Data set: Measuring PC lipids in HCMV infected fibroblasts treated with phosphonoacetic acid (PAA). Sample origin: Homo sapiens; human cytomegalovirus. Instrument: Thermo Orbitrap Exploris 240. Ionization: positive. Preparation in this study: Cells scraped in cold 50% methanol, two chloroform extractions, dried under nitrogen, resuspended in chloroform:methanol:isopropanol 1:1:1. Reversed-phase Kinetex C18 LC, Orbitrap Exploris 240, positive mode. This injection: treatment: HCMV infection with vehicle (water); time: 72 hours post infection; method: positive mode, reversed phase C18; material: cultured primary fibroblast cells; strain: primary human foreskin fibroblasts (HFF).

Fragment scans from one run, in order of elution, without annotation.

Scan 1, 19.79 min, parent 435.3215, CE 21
435.3244 100
426.4378 34
259.1235 33
250.0365 34
237.9553 32
176.0164 32
117.1235 32

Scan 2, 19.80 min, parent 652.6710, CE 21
652.6694 31
565.5662 7
327.9111 7
310.1689 7
296.8923 6
173.9496 8
134.0033 6
88.1121 100

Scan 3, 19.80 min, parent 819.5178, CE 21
629.5280 37
597.5519 42
534.9853 36
429.2383 46
426.7811 44
350.1201 40
301.1219 38
287.1766 38
263.9689 35
251.1100 46
235.8850 40
156.1750 100

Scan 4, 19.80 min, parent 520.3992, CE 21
286.7415 50
220.2453 43
102.1277 100
78.8935 41

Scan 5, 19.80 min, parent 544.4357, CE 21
501.4690 64
462.7657 62
361.6609 60
258.7486 55
227.0832 100
163.1455 66
158.9641 89

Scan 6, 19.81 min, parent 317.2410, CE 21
253.9365 5
190.0723 6
186.2213 6
147.0701 6
102.1278 100
97.0709 6

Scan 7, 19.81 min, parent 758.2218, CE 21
758.2209 100
503.1070 11
429.0898 13
415.0363 12
379.7098 3
359.0277 15
355.0701 11
341.0175 8
299.0614 28
281.0508 14
269.0046 4
262.1857 3
239.0953 7
225.0431 5
221.0845 8
193.1733 3
182.0732 3
149.0444 6

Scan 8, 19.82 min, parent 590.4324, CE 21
504.7305 13
486.4352 16
467.5071 14
157.1303 13
102.1278 100
67.9227 15

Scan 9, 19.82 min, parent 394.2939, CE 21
209.1172 100
151.0283 49
150.0267 57
101.1013 41
71.0855 57
61.0265 38
57.0700 54

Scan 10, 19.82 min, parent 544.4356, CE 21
473.3461 32
380.2369 34
156.1384 100
136.8651 39
118.9130 32
97.9041 31
87.0445 36
64.9047 31
62.8993 30

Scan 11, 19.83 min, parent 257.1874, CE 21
257.1876 100
205.8740 1
195.0126 2
174.1058 1
161.1887 1
64.0449 1

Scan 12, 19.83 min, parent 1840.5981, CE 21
1675.7678 78
1664.6115 100
